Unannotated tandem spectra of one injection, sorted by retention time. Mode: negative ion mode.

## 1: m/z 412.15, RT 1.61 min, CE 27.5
m/e  intensity [%]
282.99  100
135.01  30
127.97  7

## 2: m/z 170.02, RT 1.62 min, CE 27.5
m/e  intensity [%]
127.92  100
126.04  53
125.43  15
67.01  13
142.07  13
108.03  3

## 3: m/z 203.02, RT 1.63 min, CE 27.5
m/e  intensity [%]
172.88  100
122.90  48
202.94  7
173.96  7
124.07  4
97.01  4
121.04  4

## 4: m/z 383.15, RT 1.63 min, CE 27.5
m/e  intensity [%]
221.05  100
222.11  7

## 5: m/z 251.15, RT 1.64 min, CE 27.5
m/e  intensity [%]
134.97  100
135.99  6
121.08  5
161.00  5
233.04  4

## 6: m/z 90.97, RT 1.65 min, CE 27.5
m/e  intensity [%]
90.99  100
70.92  10
58.98  7
88.90  6

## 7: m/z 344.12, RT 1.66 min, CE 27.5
m/e  intensity [%]
300.08  100
190.01  32
282.18  17
233.96  8
302.10  7
326.16  6
285.10  3

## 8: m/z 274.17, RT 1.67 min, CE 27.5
m/e  intensity [%]
230.15  100
173.00  13

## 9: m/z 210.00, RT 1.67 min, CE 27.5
m/e  intensity [%]
192.13  100

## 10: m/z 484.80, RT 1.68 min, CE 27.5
m/e  intensity [%]
274.20  100
230.16  8
467.14  7
440.32  6

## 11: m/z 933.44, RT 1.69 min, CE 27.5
m/e  intensity [%]
915.39  100
916.32  43
743.36  7
897.47  5

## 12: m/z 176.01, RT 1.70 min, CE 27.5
m/e  intensity [%]
176.00  100
148.03  7
146.95  1
156.99  1
120.11  1

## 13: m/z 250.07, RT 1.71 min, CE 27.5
m/e  intensity [%]
180.02  100
78.94  66
176.97  28
232.17  15
170.06  13
231.36  8
137.03  6
126.02  6
178.04  6
179.02  4
206.11  4
169.29  3

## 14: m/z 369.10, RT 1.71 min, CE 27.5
m/e  intensity [%]
352.04  100
201.99  67
243.01  64
199.10  64
261.00  48
271.05  25
249.10  22
278.98  21
180.99  20
296.15  13
211.02  12
351.38  11
169.08  10
288.94  5
309.13  5
217.00  4
231.02  4
307.13  4
241.15  3

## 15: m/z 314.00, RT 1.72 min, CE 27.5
m/e  intensity [%]
270.05  100

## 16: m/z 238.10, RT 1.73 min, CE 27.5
m/e  intensity [%]
194.03  100

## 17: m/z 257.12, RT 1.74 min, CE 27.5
m/e  intensity [%]
125.00  100
240.21  86
238.10  37
166.93  26
196.14  24
214.15  24
124.06  16
99.93  14
194.08  12
239.19  9
138.98  9
137.09  5
212.15  5
201.09  4

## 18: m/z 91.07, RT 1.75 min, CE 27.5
m/e  intensity [%]
90.90  100
70.97  9
58.86  6
88.98  4

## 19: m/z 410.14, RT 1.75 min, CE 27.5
m/e  intensity [%]
290.06  100
393.09  76
392.31  29
273.19  7
229.12  5
349.16  4

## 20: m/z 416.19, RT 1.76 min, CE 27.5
m/e  intensity [%]
125.06  100
229.97  34
374.10  33
373.15  32
290.00  28
399.23  9
223.00  8
176.08  7
218.07  6
372.12  6
126.00  5
158.01  4

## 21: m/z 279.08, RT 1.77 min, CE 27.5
m/e  intensity [%]
159.97  100
235.10  7
261.06  6
143.94  5

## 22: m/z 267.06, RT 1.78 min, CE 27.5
m/e  intensity [%]
250.01  100
205.94  64
222.98  16
193.99  8
251.01  8
207.09  5

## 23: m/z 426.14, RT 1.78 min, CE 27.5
m/e  intensity [%]
134.98  100
290.05  47
229.99  21
157.90  16
218.04  12
384.11  11
136.04  6
176.05  6
291.09  5
347.17  4
385.26  3

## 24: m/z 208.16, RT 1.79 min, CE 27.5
m/e  intensity [%]
108.93  100
165.93  23
208.07  21
110.04  9
163.05  5
189.03  5
189.97  4

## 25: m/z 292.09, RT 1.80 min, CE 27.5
m/e  intensity [%]
201.95  100
244.05  44
130.11  14
232.11  11
274.02  8
161.00  8
101.05  5
172.10  4
214.12  4

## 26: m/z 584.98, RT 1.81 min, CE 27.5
m/e  intensity [%]
292.05  100
202.02  16
244.17  7

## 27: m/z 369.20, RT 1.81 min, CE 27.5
m/e  intensity [%]
352.08  100
199.11  35
202.03  31
242.97  29
260.99  22
181.09  12
249.07  11
279.09  10
271.15  10
168.99  8
341.20  7
211.06  7
296.15  5
325.05  4

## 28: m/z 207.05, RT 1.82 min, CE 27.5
m/e  intensity [%]
190.01  100

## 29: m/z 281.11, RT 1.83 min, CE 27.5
m/e  intensity [%]
134.97  100
136.02  7
249.09  7
263.11  7
191.00  6
201.01  3

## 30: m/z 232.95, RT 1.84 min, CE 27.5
m/e  intensity [%]
152.99  100
154.05  5
80.98  4
96.82  3

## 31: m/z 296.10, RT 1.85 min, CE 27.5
m/e  intensity [%]
149.96  100
206.01  12
164.10  9
132.93  8
150.96  7
264.03  6
278.12  5
190.92  3

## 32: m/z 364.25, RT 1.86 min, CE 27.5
m/e  intensity [%]
277.11  100
278.16  10

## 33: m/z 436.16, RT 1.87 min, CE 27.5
m/e  intensity [%]
346.08  100
274.11  14
418.14  12
376.21  12
347.08  9
316.15  5
400.12  5
302.18  4
391.95  3

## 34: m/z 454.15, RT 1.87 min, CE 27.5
m/e  intensity [%]
274.23  100
231.21  11
256.19  9
214.12  5

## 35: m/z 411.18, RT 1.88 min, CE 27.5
m/e  intensity [%]
127.96  100
134.07  72
282.09  18
281.36  6

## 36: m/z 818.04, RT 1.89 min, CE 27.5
m/e  intensity [%]
705.93  100
799.98  72
768.81  66
404.99  62
698.35  48
665.29  38
773.25  34
412.06  32
460.13  31
749.53  30
695.81  30
719.90  30
772.64  30
798.99  30
643.24  29
754.66  25
710.23  25
773.86  23
706.93  22
411.20  22
416.04  22
638.52  21
403.42  21
472.58  21
627.21  20
625.03  20
341.17  19
523.21  19
543.04  19
406.02  19
694.38  18
701.84  18
616.89  18
413.45  18
704.40  17
620.46  17

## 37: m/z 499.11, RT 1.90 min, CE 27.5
m/e  intensity [%]
272.08  100
254.10  14
226.11  10
178.99  4
210.05  3

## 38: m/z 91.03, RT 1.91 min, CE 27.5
m/e  intensity [%]
90.89  100
70.88  10
59.04  7
88.97  5

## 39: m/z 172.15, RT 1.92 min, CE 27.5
m/e  intensity [%]
154.07  100
172.07  25

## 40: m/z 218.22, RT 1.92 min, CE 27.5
m/e  intensity [%]
174.00  100
175.08  11

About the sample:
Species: Rattus norvegicus
Instrument: Thermo Q Exactive Orbitrap
Method: negative mode, reversed phase C18-PFP
Material: brain tissue
Sample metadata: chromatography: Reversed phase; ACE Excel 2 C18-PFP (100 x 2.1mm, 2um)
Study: Cocaine administration and withdrawal
